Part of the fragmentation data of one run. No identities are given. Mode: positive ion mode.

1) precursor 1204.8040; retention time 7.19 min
major: m/z 482.3167, 483.3250, 963.6396, 964.6440
minor: m/z 482.2574, 484.3294, 504.3040, 524.3730, 548.3109, 576.3860, 724.3400, 963.5616, 1201.8750

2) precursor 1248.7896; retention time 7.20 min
major: m/z 482.3225, 483.3245, 524.3691
minor: m/z 484.3279, 496.3379, 525.3749, 526.3073, 526.3773, 527.3099, 963.6343, 964.6346, 965.6462, 1007.6505, 1008.6221, 1008.6719, 1009.6328

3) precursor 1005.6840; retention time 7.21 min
major: m/z 524.3673, 525.3706
minor: m/z 184.0737, 341.3028, 464.3107, 482.3206, 483.3245, 526.3731

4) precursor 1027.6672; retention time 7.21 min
major: m/z 546.3482, 547.3544
minor: m/z 104.1109, 184.0744, 487.2755, 504.3003, 524.3678, 525.3649, 548.2948, 548.3691

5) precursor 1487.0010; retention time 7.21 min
major: m/z 482.3210, 524.3685, 525.3701
minor: m/z 483.3311, 526.3761, 963.6434, 1005.6862

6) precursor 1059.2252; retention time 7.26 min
major: m/z 524.3676, 525.3736, 546.3522, 1047.7419, 1048.7352
minor: m/z 184.0732, 526.3902, 547.3590, 548.2941, 548.3719, 550.3826, 1049.7404, 1050.7646

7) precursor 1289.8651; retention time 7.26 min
major: m/z 524.3702, 525.3757
minor: m/z 526.3799, 1005.6797, 1047.7362, 1048.7393, 1049.7269

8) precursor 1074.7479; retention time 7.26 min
major: m/z 524.3679, 546.3492, 547.3525, 550.3807
minor: m/z 104.1114, 184.0739, 487.2748, 525.3698, 548.2910, 548.3604, 549.2982, 549.3664, 551.3846, 1070.7195, 1071.7185, 1074.7578

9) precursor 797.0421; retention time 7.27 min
major: m/z 104.1099, 524.3679, 525.3720, 546.3494, 547.3546
minor: m/z 184.0758, 341.2961, 487.2845, 488.2864, 526.3776, 548.3635

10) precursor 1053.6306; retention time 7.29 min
major: m/z 524.3676, 525.3705, 526.3105
minor: m/z 104.1111, 184.0748, 341.3018, 342.3069, 421.2669, 508.2990, 509.3037, 526.3734, 527.3135, 546.3494, 1049.7401

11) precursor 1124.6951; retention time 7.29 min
major: m/z 341.3023, 524.3670, 525.3706, 526.3091
minor: m/z 88.0444, 104.1092, 106.0533, 184.0727, 342.3039, 421.2679, 422.2709, 508.3000, 509.3059, 527.3136, 546.3566, 600.4028

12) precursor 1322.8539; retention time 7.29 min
major: m/z 524.3692, 525.3705
minor: m/z 482.3134, 526.3738, 546.3560, 548.2816, 1047.7407, 1071.6636, 1073.7319

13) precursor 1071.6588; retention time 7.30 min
major: m/z 546.3500, 547.3528, 548.2926
minor: m/z 104.1106, 184.0753, 524.3687, 525.3706, 548.3596, 549.3000, 550.3874, 1069.7128

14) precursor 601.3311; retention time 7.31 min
major: m/z 184.0729, 341.3036
minor: m/z 98.9872, 109.1052, 122.0640, 155.0135, 173.0263, 185.0814, 261.0354, 267.2636, 342.3087, 343.3109, 417.3522, 421.2610

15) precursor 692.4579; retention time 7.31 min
major: m/z 168.0906, 195.1136, 213.1229, 293.0859, 341.3016, 352.1602, 633.3822, 692.4581
minor: m/z 122.0854, 140.0974, 149.0736, 150.0809, 167.0842, 169.0929, 177.1016, 196.1128, 272.1928, 275.0750, 342.3033, 615.3704, 634.3861, 635.3931, 674.4546

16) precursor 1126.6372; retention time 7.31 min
major: m/z 341.3030, 508.2988, 524.3691, 525.3731, 526.3119, 527.3153
minor: m/z 106.0546, 184.0718, 260.0516, 342.3033, 354.3007, 421.2673, 422.2888, 509.3016, 528.3222, 546.3447, 600.3907

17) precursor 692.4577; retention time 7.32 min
major: m/z 168.0908, 195.1131, 213.1228, 293.0894, 341.3048, 633.3857, 692.4601
minor: m/z 122.0874, 135.0934, 140.0980, 149.0718, 150.0821, 152.0713, 167.0840, 169.0943, 177.1048, 196.1148, 214.1290, 220.0628, 272.1966, 273.2000, 275.0801, 294.0920, 342.3063, 352.1593, 353.1588, 367.1203, 560.3503, 615.3870, 634.3943

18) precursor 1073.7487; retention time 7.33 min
major: m/z 524.3696, 546.3505, 548.2941, 550.3842, 551.3889, 1073.7538
minor: m/z 104.1105, 184.0747, 487.2795, 525.3708, 547.3546, 548.3596, 549.2976, 552.3936

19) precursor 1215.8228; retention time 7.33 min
major: m/z 524.3688, 692.4580, 693.4619, 1215.8108
minor: m/z 312.1768, 341.2885, 352.1520, 525.3689, 526.3196, 546.3538, 548.2900, 550.4058, 688.3540, 692.2079, 694.4858, 748.4728

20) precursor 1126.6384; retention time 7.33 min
major: m/z 341.3037, 508.3015, 524.3691, 525.3724, 526.3112, 527.3168, 600.4039
minor: m/z 104.1103, 106.0537, 184.0756, 341.2592, 342.3093, 421.2679, 509.3039, 525.3156, 528.3150, 546.3510, 572.3601, 583.3166, 601.4025, 1123.7792, 1124.7715

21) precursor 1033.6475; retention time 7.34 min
major: m/z 508.3382, 524.3682, 525.3734, 550.3845, 551.3878
minor: m/z 104.1101, 184.0738, 341.3007, 367.3160, 482.3246, 490.3201, 504.3070, 505.2994, 506.3534, 509.3407, 510.3489, 522.3498, 526.3784, 546.3480, 547.3570, 548.2915, 552.3972, 570.2759, 572.3707

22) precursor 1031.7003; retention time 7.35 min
major: m/z 524.3689, 550.3862, 551.3862
minor: m/z 104.1104, 184.0741, 341.3058, 367.3218, 466.3284, 482.3230, 504.3007, 508.3417, 509.3436, 525.3793, 526.3130, 546.3535, 547.3568, 548.2932, 549.2952, 552.3844, 572.3729

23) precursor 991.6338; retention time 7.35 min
major: m/z 466.3275, 467.3307, 524.3690, 525.3715
minor: m/z 104.1102, 184.0746, 312.3241, 341.3038, 342.3060, 421.2671, 423.2862, 444.3681, 448.3154, 468.3393, 526.3130, 526.3746, 527.3195, 572.3696

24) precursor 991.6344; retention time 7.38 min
major: m/z 466.3266, 467.3310, 524.3690, 525.3747
minor: m/z 104.1110, 184.0741, 312.3254, 341.3031, 342.3085, 421.2754, 468.3362, 508.3035, 526.3107, 526.3702

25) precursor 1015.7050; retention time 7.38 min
major: m/z 548.2939, 550.3838, 551.3896
minor: m/z 104.1100, 184.0744, 466.3221, 467.3371, 488.3058, 524.3614, 525.3740, 546.3539, 547.3566, 549.2930, 550.3000, 552.3878, 572.3657

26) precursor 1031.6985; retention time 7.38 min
major: m/z 524.3719, 550.3853, 551.3885
minor: m/z 104.1125, 184.0737, 341.3040, 367.3201, 466.3349, 482.3253, 490.3294, 504.3039, 505.3104, 508.3375, 509.3541, 510.3395, 510.3832, 524.3162, 525.3715, 526.3021, 532.3845, 546.3542, 547.3572, 548.2892, 549.2797, 552.4000, 572.3746

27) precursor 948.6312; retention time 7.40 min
major: m/z 341.3025, 524.3680, 525.3754, 526.3149, 572.3701
minor: m/z 104.1111, 106.0557, 184.0746, 342.3083, 354.3001, 421.2653, 422.2734, 464.3093, 466.3301, 482.3220, 483.3254, 506.3611, 508.3058, 509.3000, 513.2910, 526.3740, 527.3156, 546.3540, 573.3733

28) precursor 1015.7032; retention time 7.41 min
major: m/z 104.1115, 524.3715, 546.3434, 547.3564, 548.2949, 550.3851, 551.3868
minor: m/z 88.0430, 184.0735, 260.0540, 341.3061, 342.3079, 393.3311, 443.2157, 443.2465, 466.3310, 482.3110, 487.2792, 488.3064, 489.3115, 496.3045, 504.3000, 525.3766, 526.3186, 526.3728, 527.3250, 532.3738, 546.2902, 548.2429, 548.3644, 549.2958, 552.3934, 572.3725, 578.1481, 588.3257, 715.4388

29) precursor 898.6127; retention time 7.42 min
major: m/z 546.3497, 547.3544
minor: m/z 104.1105, 341.3040, 487.2761, 488.2842, 548.2933, 548.3577

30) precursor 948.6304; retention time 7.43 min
major: m/z 341.3023, 524.3674, 525.3715, 526.3106
minor: m/z 104.1126, 106.0555, 184.0767, 260.0481, 342.2697, 342.3044, 354.2903, 421.2672, 466.3274, 482.3211, 506.3629, 508.3058, 509.2992, 524.3043, 526.3790, 527.2733, 527.3182, 546.3533, 572.3583, 573.3689

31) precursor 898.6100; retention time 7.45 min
major: m/z 546.3503, 547.3547
minor: m/z 104.1102, 487.2777, 488.2791, 548.2949, 548.3552

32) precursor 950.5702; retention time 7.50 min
major: m/z 341.3054, 342.3105, 421.2699, 524.3685, 525.3754, 526.3117, 527.3165
minor: m/z 104.1099, 106.0525, 155.0138, 184.0724, 185.0756, 242.0406, 260.0645, 278.2114, 306.1118, 341.2419, 342.2834, 343.3136, 361.2745, 366.1380, 400.3386, 422.2748, 441.2723, 466.3063, 467.3284, 482.3257, 508.3064, 509.3132, 526.3732, 546.3518, 547.3507, 572.3693, 588.3576, 598.3885, 599.3896

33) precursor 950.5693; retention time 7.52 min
major: m/z 106.0557, 184.0697, 341.3034, 342.3067, 421.2711, 508.3080, 524.3684, 525.3759, 526.3091
minor: m/z 86.0974, 104.1107, 107.0547, 116.0743, 142.0301, 221.1135, 242.0424, 245.1358, 341.2538, 354.2980, 422.2733, 466.3251, 482.3243, 498.2916, 504.3033, 509.3087, 526.3798, 527.3082, 546.3486, 572.3629, 582.3292, 598.3856, 599.3796, 623.2935

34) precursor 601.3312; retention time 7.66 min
major: m/z 184.0747, 341.3019, 342.3069
minor: m/z 98.9841, 104.1114, 105.1131, 109.0279, 109.1054, 125.0063, 127.0463, 137.1345, 141.0693, 146.9796, 147.0798, 155.0177, 173.0220, 207.9924, 261.0357, 263.1198, 267.2717, 271.9788, 274.1213, 276.2287, 277.0950, 282.1136, 335.0767, 339.2848, 352.0249, 405.3508, 417.3298, 461.2614, 514.2964, 539.3118, 540.3083, 580.3722, 601.3270

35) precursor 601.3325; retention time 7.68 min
major: m/z 155.0125, 184.0737, 341.3037, 342.3025
minor: m/z 95.0926, 98.9883, 104.1102, 109.1071, 111.1194, 120.9727, 135.0046, 146.9836, 149.1349, 165.1477, 185.0763, 189.9901, 241.1238, 261.0319, 263.0821, 267.2605, 313.2658, 317.0548, 335.0685, 342.2710, 393.3050, 417.3376, 421.2606, 495.2831, 513.2875, 539.3016

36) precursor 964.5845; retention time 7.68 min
major: m/z 106.0541, 184.0748, 260.0572, 341.3036, 421.2693, 482.3248, 508.3029, 524.3670, 525.3675, 526.3069
minor: m/z 104.1134, 113.0591, 203.0487, 255.2104, 310.3111, 326.1280, 327.2840, 342.3113, 354.2960, 464.3182, 483.3215, 489.2634, 509.3057, 527.3176, 528.3217, 530.3280, 538.3876, 546.3550, 547.0786, 548.3521, 560.3641, 583.4000, 586.3854

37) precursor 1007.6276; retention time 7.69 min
major: m/z 341.3096, 482.3228, 483.3268, 524.3674
minor: m/z 103.0826, 104.1127, 106.0592, 143.1055, 155.0189, 184.0707, 242.0388, 248.1262, 335.0716, 341.2499, 342.3052, 419.3449, 421.2653, 464.3164, 465.3191, 480.3334, 484.3227, 487.2887, 488.2363, 496.3336, 508.2978, 508.3265, 525.3694, 526.3209, 526.3702, 538.3769, 546.3596, 547.3523, 548.2968, 570.2725, 572.3668, 583.3266

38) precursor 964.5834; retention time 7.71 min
major: m/z 104.1100, 106.0543, 341.3018, 342.3048, 421.2639, 508.3000, 524.3679, 525.3750, 526.3121
minor: m/z 88.0423, 155.0092, 177.1145, 184.0690, 260.0413, 267.2621, 296.0245, 303.2931, 343.3031, 354.2983, 367.3187, 369.3551, 422.2734, 464.3214, 482.3129, 509.2909, 527.3172, 528.3102, 540.3145, 542.2445, 544.0900, 547.3575, 557.2829, 560.3648, 561.3654, 562.3040, 655.1879

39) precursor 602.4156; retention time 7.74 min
major: m/z 184.0748, 341.3032
minor: m/z 104.1113, 105.1155, 125.0026, 173.0197, 183.1497, 185.0736, 263.1132, 335.0756, 342.3116, 420.3610, 602.4223

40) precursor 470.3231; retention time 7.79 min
major: m/z 136.0790, 165.0546, 182.0818
minor: m/z 91.0543, 113.0038, 119.0496, 121.0703, 121.1085, 123.0459, 135.1195, 137.0823, 137.1006, 147.0388, 153.1250, 155.0173, 167.0728, 169.0299, 171.0979, 177.0924, 184.0736, 185.0749, 201.1597, 203.1103, 215.9381, 232.1857, 267.2594, 295.3206, 339.2862, 403.1853, 468.2421

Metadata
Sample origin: Mus musculus
MS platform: maXis 4G
Material: colon
Treatment: taurocholic acid gavage
Extract: methanol-water (7:3)
Data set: Bile acids gavage experiment
Accession: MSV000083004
